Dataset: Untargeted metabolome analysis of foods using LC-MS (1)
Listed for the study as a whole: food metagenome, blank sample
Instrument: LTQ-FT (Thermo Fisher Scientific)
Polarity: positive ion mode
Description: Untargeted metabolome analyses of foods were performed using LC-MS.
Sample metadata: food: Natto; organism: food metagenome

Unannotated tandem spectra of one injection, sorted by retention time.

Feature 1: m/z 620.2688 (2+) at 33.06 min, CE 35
+ (0-5%) at m/z 497.4022	596.3751	602.9277	989.4739	1090.5636.
++ (5-25%) at m/z 477.2586	525.8223	545.9070	611.7224	743.3796	763.3906	1068.5964.
++++ (60-100%) at m/z 534.9077.

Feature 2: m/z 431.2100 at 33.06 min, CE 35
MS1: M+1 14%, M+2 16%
++ (5-25%) at m/z 157.0486	184.9899	201.1329	229.1133	282.2221	318.2725	344.2576	352.3572	353.2054	395.3052.
+++ (25-60%) at m/z 385.2262.
++++ (60-100%) at m/z 247.0958	300.1034	413.2595.

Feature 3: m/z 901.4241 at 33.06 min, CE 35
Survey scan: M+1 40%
++ (5-25%) at m/z 385.2708	695.4742	697.3156	713.3831	714.3055	777.4062	883.4927.
+++ (25-60%) at m/z 696.4041	794.5697	812.3918	813.4062	884.4104.
++++ (60-100%) at m/z 795.4055	796.3712.

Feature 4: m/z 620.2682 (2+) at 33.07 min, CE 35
+ (0-5%) at m/z 497.3729	537.0397	545.8893	596.2990	601.3732	1090.5503.
++ (5-25%) at m/z 477.2050	525.8484	602.6096	611.1763	743.2944	763.4723	1068.5217.
++++ (60-100%) at m/z 534.9187.

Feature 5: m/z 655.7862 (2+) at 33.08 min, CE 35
++ (5-25%) at m/z 551.1904	568.2332	572.4737	638.3781	743.3740	1060.5641.
+++ (25-60%) at m/z 444.3864	534.8611	581.5425	647.1116	834.4379	1069.6246.
++++ (60-100%) at m/z 592.0176	1068.5210.

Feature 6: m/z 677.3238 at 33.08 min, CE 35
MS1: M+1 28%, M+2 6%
+ (0-5%) at m/z 532.3899	659.3692.
++ (5-25%) at m/z 460.2735	531.3120.
++++ (60-100%) at m/z 459.2870.

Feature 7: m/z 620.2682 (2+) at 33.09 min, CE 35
+ (0-5%) at m/z 477.2599	497.3029	526.0267	535.8804	545.8624	603.0333	1069.6008.
++ (5-25%) at m/z 596.3345	611.2314	612.0028	743.3383	763.4370	1068.5238.
++++ (60-100%) at m/z 535.0165.

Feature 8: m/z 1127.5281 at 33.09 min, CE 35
++ (5-25%) at m/z 798.4426	882.4038	912.4567	979.2572	996.5626	997.4509	1093.3972	1109.5638.
+++ (25-60%) at m/z 930.4335	1110.5658	1111.4661.
++++ (60-100%) at m/z 815.4119	816.4797	929.4396.

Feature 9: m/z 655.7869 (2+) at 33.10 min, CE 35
++ (5-25%) at m/z 444.2608	583.0671	646.8402	647.5386.
+++ (25-60%) at m/z 535.0197	581.3552	591.9217	614.3755	638.3439	743.3190	834.4827	856.3886	1069.5894.
++++ (60-100%) at m/z 1068.5122.

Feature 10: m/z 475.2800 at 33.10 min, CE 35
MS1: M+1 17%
+ (0-5%) at m/z 213.0647.
++ (5-25%) at m/z 227.1330	404.0098.
+++ (25-60%) at m/z 230.9992	249.0146	356.2163.
++++ (60-100%) at m/z 457.2325.

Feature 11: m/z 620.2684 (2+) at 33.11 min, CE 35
+ (0-5%) at m/z 477.2101	480.3152	526.0377	535.9819	545.9107	596.3583	603.0905	1069.5984	1090.4725.
++ (5-25%) at m/z 611.5187	743.4095	763.3251	1068.5748.
++++ (60-100%) at m/z 534.9952.

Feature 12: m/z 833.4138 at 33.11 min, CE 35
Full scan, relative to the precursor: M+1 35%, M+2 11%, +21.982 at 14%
++ (5-25%) at m/z 263.1077	526.2918	572.4437	589.0892	734.4918	798.5665	814.6761.
+++ (25-60%) at m/z 344.2349	491.1946	554.4053.
++++ (60-100%) at m/z 571.3585	606.3155	815.4572	816.4177.

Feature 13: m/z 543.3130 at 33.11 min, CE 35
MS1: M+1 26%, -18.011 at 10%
++ (5-25%) at m/z 313.2105	315.1370	333.2062	408.3381	412.2488	444.3530	508.3856	523.6740	526.3389	533.8667.
+++ (25-60%) at m/z 216.0260	525.3001.
++++ (60-100%) at m/z 426.2762	430.3928.

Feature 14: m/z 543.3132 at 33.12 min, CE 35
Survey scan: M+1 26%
++ (5-25%) at m/z 313.1732	315.2129	333.2256	408.2880	412.1950	413.3775	444.3840	497.3691	526.2583	533.8559.
+++ (25-60%) at m/z 216.1340	525.3337.
++++ (60-100%) at m/z 426.2413	430.2562.

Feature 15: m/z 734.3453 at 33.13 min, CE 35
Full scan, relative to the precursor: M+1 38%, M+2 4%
++ (5-25%) at m/z 344.2350	377.1660	407.3458	438.2706	457.1720	474.3023	715.3163.
+++ (25-60%) at m/z 472.2919	606.2965.
++++ (60-100%) at m/z 263.0838	455.2456	491.3626	716.4130	717.4715.

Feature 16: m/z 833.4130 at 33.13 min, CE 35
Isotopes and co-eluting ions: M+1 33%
++ (5-25%) at m/z 377.2648	572.4494	589.3948	734.5192	798.4086	814.4796.
+++ (25-60%) at m/z 263.1875	344.1623	491.2197	554.3264.
++++ (60-100%) at m/z 571.3489	606.3459	815.5043	816.4699.

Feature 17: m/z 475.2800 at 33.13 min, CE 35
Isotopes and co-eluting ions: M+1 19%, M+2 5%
+ (0-5%) at m/z 458.2641.
++ (5-25%) at m/z 213.1189	227.0737.
+++ (25-60%) at m/z 231.0397	249.0028	356.1403	404.0234.
++++ (60-100%) at m/z 457.2243.

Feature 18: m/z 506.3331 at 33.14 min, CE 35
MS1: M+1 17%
+ (0-5%) at m/z 185.1151	231.0794	471.4391.
++ (5-25%) at m/z 213.0813	276.1299	315.1326	360.0899	393.3409	488.3947.
++++ (60-100%) at m/z 294.2636.

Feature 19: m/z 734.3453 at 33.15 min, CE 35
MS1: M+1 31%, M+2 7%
++ (5-25%) at m/z 344.1303	377.2577	410.1862	420.2143	438.2543	474.2343	572.4028.
+++ (25-60%) at m/z 472.3631	606.2785.
++++ (60-100%) at m/z 263.1845	455.2283	491.1907	716.4152	717.3954.

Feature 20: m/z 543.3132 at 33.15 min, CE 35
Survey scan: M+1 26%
++ (5-25%) at m/z 313.2224	315.3170	333.2170	398.2736	408.3804	412.2500	413.4169	444.3692	497.3192	526.3353.
+++ (25-60%) at m/z 216.0406	525.3210.
++++ (60-100%) at m/z 426.2582	430.2619.

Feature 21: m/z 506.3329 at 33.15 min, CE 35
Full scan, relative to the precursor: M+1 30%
+ (0-5%) at m/z 185.1441	231.1298	471.3975.
++ (5-25%) at m/z 213.1364	276.1899	315.1444	360.2859	393.3186	488.3545.
++++ (60-100%) at m/z 294.2052.

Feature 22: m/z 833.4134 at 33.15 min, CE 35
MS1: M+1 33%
++ (5-25%) at m/z 263.1366	377.2266	455.1650	553.8492	572.3323	798.4376.
+++ (25-60%) at m/z 344.1791	491.3732	554.5457	589.3580.
++++ (60-100%) at m/z 571.3210	606.3320	815.5214	816.5120.

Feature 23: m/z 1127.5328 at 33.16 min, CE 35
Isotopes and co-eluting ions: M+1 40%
+ (0-5%) at m/z 684.3336	797.4875	865.4561	979.4038	1092.5751.
++ (5-25%) at m/z 798.4858	882.4083	912.5701	996.4323	1093.5363	1109.4907.
+++ (25-60%) at m/z 1110.5554.
++++ (60-100%) at m/z 815.4240	929.4874.

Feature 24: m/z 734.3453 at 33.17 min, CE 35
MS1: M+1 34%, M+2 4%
++ (5-25%) at m/z 326.1045	344.2048	377.2374	420.2528	437.1891	438.2409	472.2609	474.3341	606.4060.
+++ (25-60%) at m/z 455.3665.
++++ (60-100%) at m/z 263.1326	491.2178	716.4144	717.4695.

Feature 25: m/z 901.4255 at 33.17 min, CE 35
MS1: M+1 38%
+ (0-5%) at m/z 597.3776	665.3968	884.4620.
++ (5-25%) at m/z 385.3035	517.2829	695.3876	696.4346	713.3834	777.4493	866.4814	883.4382.
+++ (25-60%) at m/z 794.3841	812.4399.
++++ (60-100%) at m/z 795.3779.

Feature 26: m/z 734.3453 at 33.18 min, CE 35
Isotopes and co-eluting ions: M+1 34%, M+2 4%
++ (5-25%) at m/z 344.0977	438.2437	472.3303	573.3123	589.2068	607.4794.
+++ (25-60%) at m/z 263.1043	264.2086	455.2125	456.2424	491.0798	492.2955.
++++ (60-100%) at m/z 717.3267	718.4608.

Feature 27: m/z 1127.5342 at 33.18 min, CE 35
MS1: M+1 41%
++ (5-25%) at m/z 798.3624	799.5009	912.4436	996.4611	997.5375	1093.5493	1094.5088	1109.6072.
+++ (25-60%) at m/z 930.4060	1110.5168	1111.4944.
++++ (60-100%) at m/z 815.4414	816.4069	929.4346.

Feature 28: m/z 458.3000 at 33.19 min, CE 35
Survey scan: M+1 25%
++ (5-25%) at m/z 147.0619	213.0217	229.1499	267.1898	440.1725.
+++ (25-60%) at m/z 312.1454.
++++ (60-100%) at m/z 246.0906.

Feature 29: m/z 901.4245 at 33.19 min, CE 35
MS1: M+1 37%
+ (0-5%) at m/z 517.3442	678.3237	776.4478	787.4968.
++ (5-25%) at m/z 385.2948	695.3361	696.4261	713.3447	777.3814	883.4850	884.4084.
+++ (25-60%) at m/z 794.5927	812.4349.
++++ (60-100%) at m/z 795.4923.

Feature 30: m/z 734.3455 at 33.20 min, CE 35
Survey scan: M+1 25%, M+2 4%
++ (5-25%) at m/z 264.1539	344.2256	438.3496	472.3375	607.3231	700.4249.
+++ (25-60%) at m/z 263.1289	455.2526	456.3281	491.1879	492.2509	716.5385.
++++ (60-100%) at m/z 717.4122	718.4719.

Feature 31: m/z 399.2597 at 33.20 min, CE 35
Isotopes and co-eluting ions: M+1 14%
++ (5-25%) at m/z 271.3152	278.9165	285.0264	303.8517	313.2556	342.9925	365.1845	381.2838	382.2007	388.3757	392.7928.
+++ (25-60%) at m/z 187.1968	268.0894.
++++ (60-100%) at m/z 286.2827.

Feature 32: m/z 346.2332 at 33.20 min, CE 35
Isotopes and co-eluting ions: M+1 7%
++ (5-25%) at m/z 119.9133	168.9581	199.1810	203.1349	229.1931	242.1886	247.2481	249.1992	259.2046	272.2734	287.3464	293.3212.
++++ (60-100%) at m/z 227.1097	328.2933.

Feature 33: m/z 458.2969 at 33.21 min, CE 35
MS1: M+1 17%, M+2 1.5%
++ (5-25%) at m/z 147.0101	213.0909	229.1449	267.1657	440.2320.
+++ (25-60%) at m/z 312.2570.
++++ (60-100%) at m/z 246.1792.

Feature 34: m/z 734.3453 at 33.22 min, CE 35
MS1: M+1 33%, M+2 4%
++ (5-25%) at m/z 264.1567	438.2637	472.3058	474.2605	606.2559.
+++ (25-60%) at m/z 263.1730	455.2768	456.2872	607.4006	716.6247.
++++ (60-100%) at m/z 491.1991	492.3271	717.4530	718.4662.

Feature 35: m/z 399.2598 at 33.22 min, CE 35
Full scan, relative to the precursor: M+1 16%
++ (5-25%) at m/z 268.1934	271.2818	320.2804	327.8352	338.7356	353.3010	364.7003	375.1784	392.7750.
+++ (25-60%) at m/z 313.3286	366.8959	389.7135.
++++ (60-100%) at m/z 187.1773	286.2090.

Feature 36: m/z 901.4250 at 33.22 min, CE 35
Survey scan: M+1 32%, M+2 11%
+ (0-5%) at m/z 776.3075	784.3945.
++ (5-25%) at m/z 385.2227	517.1813	695.3229	696.2997	713.3633	777.3365	865.6274	884.4699.
+++ (25-60%) at m/z 794.3964	812.3755	883.3330.
++++ (60-100%) at m/z 795.4597.

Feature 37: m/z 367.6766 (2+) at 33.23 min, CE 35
++ (5-25%) at m/z 263.3060	285.0986	336.2327	349.2666	359.9409	455.3204	520.5627.
+++ (25-60%) at m/z 278.0558	306.0093	344.9063	350.3477	458.4054	472.3000.
++++ (60-100%) at m/z 359.0311.

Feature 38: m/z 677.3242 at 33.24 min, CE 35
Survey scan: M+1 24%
+ (0-5%) at m/z 513.2372	659.3394.
++ (5-25%) at m/z 531.3843.
++++ (60-100%) at m/z 459.2680.

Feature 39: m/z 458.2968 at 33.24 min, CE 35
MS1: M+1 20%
+ (0-5%) at m/z 229.0413	441.2607.
++ (5-25%) at m/z 147.0527	213.0881	267.1731	440.2167.
+++ (25-60%) at m/z 312.1523.
++++ (60-100%) at m/z 246.1694.

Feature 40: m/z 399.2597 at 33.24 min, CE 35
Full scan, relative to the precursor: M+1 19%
+ (0-5%) at m/z 268.2708	375.3710	376.4404.
++ (5-25%) at m/z 285.0223	286.2232	313.9003	366.7689	381.0379	390.0783.
+++ (25-60%) at m/z 271.1678	313.2177.
++++ (60-100%) at m/z 187.0537.

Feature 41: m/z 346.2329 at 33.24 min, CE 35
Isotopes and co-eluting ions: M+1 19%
+ (0-5%) at m/z 257.9914	337.3908	340.0033.
++ (5-25%) at m/z 203.0303	247.1521	293.3086	328.3076.
+++ (25-60%) at m/z 227.0941.
++++ (60-100%) at m/z 336.6682.

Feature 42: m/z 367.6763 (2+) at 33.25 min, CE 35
++ (5-25%) at m/z 285.1029	350.1504	350.8120	473.3966	520.4930	569.4909.
+++ (25-60%) at m/z 263.2285	305.9186	344.7703	349.3886.
++++ (60-100%) at m/z 278.1515	358.9527	458.2469	472.2622.

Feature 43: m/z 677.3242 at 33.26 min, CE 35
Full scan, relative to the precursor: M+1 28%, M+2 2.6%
+ (0-5%) at m/z 513.3268	659.4084.
++ (5-25%) at m/z 531.2779.
++++ (60-100%) at m/z 459.2703.

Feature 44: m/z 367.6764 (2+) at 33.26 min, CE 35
+ (0-5%) at m/z 552.4034.
++ (5-25%) at m/z 263.2134	278.0950	285.1391	305.9476	336.1978	349.2964	359.7454	455.2970	458.3144.
+++ (25-60%) at m/z 344.7276	350.4672	472.3347.
++++ (60-100%) at m/z 358.9771.

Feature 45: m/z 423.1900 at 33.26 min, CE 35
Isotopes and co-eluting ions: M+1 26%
+ (0-5%) at m/z 388.2517	413.4683	414.2398.
++ (5-25%) at m/z 166.0031	258.0474.
+++ (25-60%) at m/z 406.1621.
++++ (60-100%) at m/z 405.2698.

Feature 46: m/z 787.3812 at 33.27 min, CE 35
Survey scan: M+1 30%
+ (0-5%) at m/z 407.2729	452.2043	523.3715	768.8547.
++ (5-25%) at m/z 385.2116	551.2783	581.3569	599.3912	662.4506	670.3825	751.5670	769.5196.
+++ (25-60%) at m/z 680.4354.
++++ (60-100%) at m/z 698.3354.

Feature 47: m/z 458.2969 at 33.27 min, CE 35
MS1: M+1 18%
+ (0-5%) at m/z 229.1838	440.2641.
++ (5-25%) at m/z 146.9950	213.0466	247.1104	267.1122	313.1715	441.2800.
+++ (25-60%) at m/z 312.0946.
++++ (60-100%) at m/z 246.1329.

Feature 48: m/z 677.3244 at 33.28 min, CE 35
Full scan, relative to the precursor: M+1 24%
+ (0-5%) at m/z 513.4078	659.3181.
++ (5-25%) at m/z 531.2568.
++++ (60-100%) at m/z 459.2723.

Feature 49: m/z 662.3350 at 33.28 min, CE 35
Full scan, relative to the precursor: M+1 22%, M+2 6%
+ (0-5%) at m/z 314.2079	330.1356	399.2108	417.0753.
++ (5-25%) at m/z 331.1191	349.1857	429.2721	444.2343	626.3706	645.3478.
+++ (25-60%) at m/z 512.2350.
++++ (60-100%) at m/z 462.2468	530.2527	644.3532.

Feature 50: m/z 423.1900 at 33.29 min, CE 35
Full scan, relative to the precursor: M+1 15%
+ (0-5%) at m/z 258.0537.
++ (5-25%) at m/z 166.0440.
+++ (25-60%) at m/z 406.1270.
++++ (60-100%) at m/z 405.2163.

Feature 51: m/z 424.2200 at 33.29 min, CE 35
++ (5-25%) at m/z 166.0590	242.2384	333.1309	341.7308	377.1765	392.8756	398.1048	401.4746	415.0010.
+++ (25-60%) at m/z 263.2090	405.2522	407.2133	415.7578.
++++ (60-100%) at m/z 406.2651.

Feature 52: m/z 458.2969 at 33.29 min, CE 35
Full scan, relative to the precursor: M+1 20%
+ (0-5%) at m/z 229.1324	441.2696.
++ (5-25%) at m/z 147.0028	213.0132	247.1273	267.1858	313.1594	440.2238.
+++ (25-60%) at m/z 312.0720.
++++ (60-100%) at m/z 246.1158.

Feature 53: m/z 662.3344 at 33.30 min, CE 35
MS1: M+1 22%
+ (0-5%) at m/z 314.2525	330.2064	417.1658.
++ (5-25%) at m/z 331.2548	349.2389	429.1889	444.3727	494.2176	502.3945	645.3907.
+++ (25-60%) at m/z 462.3021	512.2017.
++++ (60-100%) at m/z 530.2878	644.3331.

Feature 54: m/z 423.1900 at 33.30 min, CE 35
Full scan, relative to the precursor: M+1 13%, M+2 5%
++ (5-25%) at m/z 166.0646	258.0974.
+++ (25-60%) at m/z 406.1105.
++++ (60-100%) at m/z 405.2393.

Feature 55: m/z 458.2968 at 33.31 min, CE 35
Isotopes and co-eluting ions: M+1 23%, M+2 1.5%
+ (0-5%) at m/z 229.1231	268.1625	328.2171	440.2446	441.2144.
++ (5-25%) at m/z 146.9733	213.0502	267.1156	313.1606.
+++ (25-60%) at m/z 247.1800	312.0778.
++++ (60-100%) at m/z 246.1172.

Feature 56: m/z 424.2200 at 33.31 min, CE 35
++ (5-25%) at m/z 165.9672	242.2490	333.1768	341.6770	377.2312	392.8839	398.0843	401.2467	415.8211.
+++ (25-60%) at m/z 263.2278	407.1005	415.2030.
++++ (60-100%) at m/z 405.4002	406.2274.

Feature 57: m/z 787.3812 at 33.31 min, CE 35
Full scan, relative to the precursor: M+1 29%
++ (5-25%) at m/z 385.3542	523.2510	551.3531	581.3060	599.2044	670.4670	672.5890	674.4797	751.4391	768.6501	770.5883.
+++ (25-60%) at m/z 680.4061	769.5547.
++++ (60-100%) at m/z 698.3976.

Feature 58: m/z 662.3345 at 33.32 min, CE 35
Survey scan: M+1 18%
+ (0-5%) at m/z 445.4213.
++ (5-25%) at m/z 330.3455	331.2582	349.2338	417.1685	429.3279	444.2372	626.3642	627.3896	645.3093.
+++ (25-60%) at m/z 462.3606	512.2009.
++++ (60-100%) at m/z 530.2834	644.2661.

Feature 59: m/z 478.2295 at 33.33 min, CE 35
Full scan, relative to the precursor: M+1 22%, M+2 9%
+ (0-5%) at m/z 469.9737.
++ (5-25%) at m/z 217.2000	242.1517	245.1862	302.0932	361.1896	371.3335	442.2226	459.5426	468.4938.
+++ (25-60%) at m/z 331.2625	389.2175.
++++ (60-100%) at m/z 260.1197	460.3758.

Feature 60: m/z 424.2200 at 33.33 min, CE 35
++ (5-25%) at m/z 166.0976	242.1839	327.6830	333.2032	341.6842	377.3051	398.3918	415.0666.
+++ (25-60%) at m/z 263.0577	401.3811	405.2127	407.2712	415.7431.
++++ (60-100%) at m/z 406.2785.

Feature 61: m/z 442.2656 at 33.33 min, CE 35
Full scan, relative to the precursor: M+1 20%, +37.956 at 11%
++ (5-25%) at m/z 228.2823	296.7399	342.1263	343.2068	353.0255	366.2409	392.7602	402.2928	429.7763	433.8130.
+++ (25-60%) at m/z 215.1081	425.2375	432.7889.
++++ (60-100%) at m/z 424.2271.

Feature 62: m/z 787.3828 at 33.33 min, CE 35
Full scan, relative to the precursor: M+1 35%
+ (0-5%) at m/z 407.3787	523.1756	670.4203	751.3478.
++ (5-25%) at m/z 385.2594	551.3593	581.2896	662.4224	768.7324	769.4000	770.6606.
+++ (25-60%) at m/z 599.3948	680.3500.
++++ (60-100%) at m/z 698.4102.

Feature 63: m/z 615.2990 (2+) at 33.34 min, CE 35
++ (5-25%) at m/z 331.1744	357.2723	386.2161	466.3901	522.8865	551.3166	598.5451.
+++ (25-60%) at m/z 229.1932	369.3019	387.1831	579.2036	596.7309	605.9427.
++++ (60-100%) at m/z 597.3842.

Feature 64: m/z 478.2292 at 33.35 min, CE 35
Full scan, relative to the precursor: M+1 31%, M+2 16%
+ (0-5%) at m/z 313.2261	359.1583.
++ (5-25%) at m/z 242.1912	245.1132	302.2060	331.2421	361.2097	371.2134	373.2943	442.3549	459.7446.
+++ (25-60%) at m/z 389.1896.
++++ (60-100%) at m/z 260.1061	460.3738.

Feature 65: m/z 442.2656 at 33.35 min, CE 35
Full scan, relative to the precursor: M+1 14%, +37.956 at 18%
+ (0-5%) at m/z 183.1937.
++ (5-25%) at m/z 200.0481	228.0240	343.3309	433.4724.
++++ (60-100%) at m/z 215.1606	424.2769	425.2660.

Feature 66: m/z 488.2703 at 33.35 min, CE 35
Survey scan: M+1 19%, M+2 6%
++ (5-25%) at m/z 453.3589	478.7940.
+++ (25-60%) at m/z 223.1108	228.0928	261.1457	351.2488	369.2950	375.3207	452.2496	469.3019	471.3844.
++++ (60-100%) at m/z 357.1568	470.2851	479.5229.

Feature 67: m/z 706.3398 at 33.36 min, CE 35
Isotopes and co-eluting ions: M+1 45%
++ (5-25%) at m/z 231.0254	262.9756	345.2823	377.2772	431.2365	444.1796	459.2612	573.3651	600.2386	687.4199	688.3380	689.2864	697.6353.
++++ (60-100%) at m/z 476.2030.

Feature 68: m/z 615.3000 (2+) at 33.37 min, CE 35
++ (5-25%) at m/z 331.3781	357.2857	386.1702	522.9517	551.2285	596.5613	598.3740	605.8506	606.4791.
+++ (25-60%) at m/z 229.1767	369.1430	387.2540	579.2242.
++++ (60-100%) at m/z 597.2853.

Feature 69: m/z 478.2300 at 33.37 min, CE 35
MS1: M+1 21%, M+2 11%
+ (0-5%) at m/z 154.9622	245.1644	302.1286	313.2679	361.2570	371.1451	403.3045	469.6730.
++ (5-25%) at m/z 242.1433	331.3290	389.1850	442.3901.
++++ (60-100%) at m/z 260.0929	460.2867.

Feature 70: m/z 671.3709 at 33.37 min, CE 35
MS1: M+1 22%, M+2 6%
+ (0-5%) at m/z 295.1500	412.2518	636.2153.
++ (5-25%) at m/z 313.2232	496.3234	497.3221	537.2347	554.3863	654.3318.
++++ (60-100%) at m/z 430.3216	653.3837.

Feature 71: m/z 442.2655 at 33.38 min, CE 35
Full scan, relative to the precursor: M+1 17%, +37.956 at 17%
++ (5-25%) at m/z 227.0651	228.0079	246.1223	293.3297	310.2791	343.2333	361.0791	386.0178	407.2210	434.0401.
+++ (25-60%) at m/z 432.9783.
++++ (60-100%) at m/z 215.1952	424.3257	425.3390.

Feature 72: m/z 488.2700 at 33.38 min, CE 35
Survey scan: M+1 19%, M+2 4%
++ (5-25%) at m/z 211.1247	230.2427	351.2197	469.4760.
+++ (25-60%) at m/z 223.1335	243.1931	261.1117	369.2934	452.2434	471.2247	479.2717.
++++ (60-100%) at m/z 227.9950	357.1967	470.3133.

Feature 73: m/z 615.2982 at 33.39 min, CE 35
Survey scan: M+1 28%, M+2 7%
+ (0-5%) at m/z 580.1790.
++ (5-25%) at m/z 331.2714	357.3260	386.3447	466.2706	551.2427	579.1949	598.2454	605.7474	606.4293.
+++ (25-60%) at m/z 229.1115	369.1962	387.2965.
++++ (60-100%) at m/z 597.1736.

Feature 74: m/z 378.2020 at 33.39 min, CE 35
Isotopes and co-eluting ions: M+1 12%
+ (0-5%) at m/z 360.2088.
++ (5-25%) at m/z 169.1122	181.9687.
+++ (25-60%) at m/z 197.0925.
++++ (60-100%) at m/z 279.1365.

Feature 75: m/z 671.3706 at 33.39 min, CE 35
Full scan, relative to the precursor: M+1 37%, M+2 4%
+ (0-5%) at m/z 458.2251	496.3589	497.2902.
++ (5-25%) at m/z 313.2567	537.2014	554.4576	654.4279.
++++ (60-100%) at m/z 430.3223	653.3729.

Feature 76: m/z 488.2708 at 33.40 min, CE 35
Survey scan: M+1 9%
++ (5-25%) at m/z 211.1047	229.1635	243.2110	478.6586.
+++ (25-60%) at m/z 223.1670	228.0893	261.1165	357.1934	369.2553	452.3009	469.2058	471.3791	479.4250.
++++ (60-100%) at m/z 470.2954.

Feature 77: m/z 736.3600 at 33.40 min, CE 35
+ (0-5%) at m/z 508.4156.
++ (5-25%) at m/z 623.4442	718.3692.
++++ (60-100%) at m/z 605.3573.

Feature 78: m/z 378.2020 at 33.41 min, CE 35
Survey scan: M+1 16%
+ (0-5%) at m/z 360.1750.
++ (5-25%) at m/z 169.0908	182.0976.
+++ (25-60%) at m/z 197.0158.
++++ (60-100%) at m/z 279.2122.

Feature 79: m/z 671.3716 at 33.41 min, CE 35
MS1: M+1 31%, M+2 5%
+ (0-5%) at m/z 295.1570	412.1671	496.3933	497.4343	636.2464.
++ (5-25%) at m/z 313.1387	458.3036	537.2509	554.4028	654.2766.
++++ (60-100%) at m/z 430.3298	653.3716.

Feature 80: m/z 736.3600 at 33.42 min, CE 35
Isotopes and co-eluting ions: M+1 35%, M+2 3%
++ (5-25%) at m/z 508.3882	623.3452	718.4017.
++++ (60-100%) at m/z 605.3146.

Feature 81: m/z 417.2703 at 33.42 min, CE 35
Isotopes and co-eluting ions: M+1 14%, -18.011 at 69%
++ (5-25%) at m/z 187.0668	243.1328	247.2692	267.1386	285.1408	298.2734	299.2805	398.2145	407.8330	408.6651.
+++ (25-60%) at m/z 205.1453	213.1090	399.2350.
++++ (60-100%) at m/z 312.1666.

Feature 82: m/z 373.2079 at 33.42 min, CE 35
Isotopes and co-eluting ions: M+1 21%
+ (0-5%) at m/z 199.0491	284.0480	337.0482	338.3783	356.2655.
++ (5-25%) at m/z 129.0757	197.2362	226.9088	260.2155	327.2241.
+++ (25-60%) at m/z 242.1475	355.1258.
++++ (60-100%) at m/z 229.1223.

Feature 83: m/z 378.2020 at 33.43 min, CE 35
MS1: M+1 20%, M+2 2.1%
+ (0-5%) at m/z 165.0468	360.1106.
++ (5-25%) at m/z 168.9822	182.0393.
+++ (25-60%) at m/z 197.0896.
++++ (60-100%) at m/z 279.1409.

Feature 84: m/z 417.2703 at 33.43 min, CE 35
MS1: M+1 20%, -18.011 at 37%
+ (0-5%) at m/z 229.2746	243.2034	247.0862	285.2241	398.1603	408.6822.
++ (5-25%) at m/z 185.0855	267.1602	299.2155	407.9468.
+++ (25-60%) at m/z 204.9989	213.1017	399.2393.
++++ (60-100%) at m/z 312.0995.

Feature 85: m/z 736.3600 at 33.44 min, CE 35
+ (0-5%) at m/z 508.3464	718.4962.
++ (5-25%) at m/z 623.4294.
++++ (60-100%) at m/z 605.3838.

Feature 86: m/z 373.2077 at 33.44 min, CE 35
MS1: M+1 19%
+ (0-5%) at m/z 197.1192	199.0672	337.2156.
++ (5-25%) at m/z 129.0294	227.1686	260.2122	284.2261	327.1812	363.9670.
+++ (25-60%) at m/z 242.1521	355.0957.
++++ (60-100%) at m/z 229.0800.

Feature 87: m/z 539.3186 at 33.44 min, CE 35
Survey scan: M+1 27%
+ (0-5%) at m/z 521.3741.
++++ (60-100%) at m/z 369.2277.

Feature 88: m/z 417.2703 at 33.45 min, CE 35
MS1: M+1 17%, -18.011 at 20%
+ (0-5%) at m/z 185.1579	187.0952	243.1620	285.1299	298.1136	398.3837	408.0305	408.9154.
++ (5-25%) at m/z 267.1528	299.2318	399.3015.
+++ (25-60%) at m/z 205.1296	213.0038.
++++ (60-100%) at m/z 312.0761.

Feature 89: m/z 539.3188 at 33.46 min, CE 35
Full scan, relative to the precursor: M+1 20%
+ (0-5%) at m/z 521.3947.
++++ (60-100%) at m/z 369.2488.

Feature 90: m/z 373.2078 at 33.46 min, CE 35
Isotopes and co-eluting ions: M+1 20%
+ (0-5%) at m/z 189.0459.
++ (5-25%) at m/z 129.0001	197.2073	199.1006	227.1192	260.1886	327.1798	363.7054.
+++ (25-60%) at m/z 242.1191	355.2306.
++++ (60-100%) at m/z 229.0967.

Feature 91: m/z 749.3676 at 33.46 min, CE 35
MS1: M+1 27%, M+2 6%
+ (0-5%) at m/z 696.3437.
++ (5-25%) at m/z 418.3458	512.1913	530.2882	531.3146	608.4483	626.3001	644.4102	713.4739	714.3287.
+++ (25-60%) at m/z 436.2734	731.3995	732.3408.
++++ (60-100%) at m/z 549.3134.
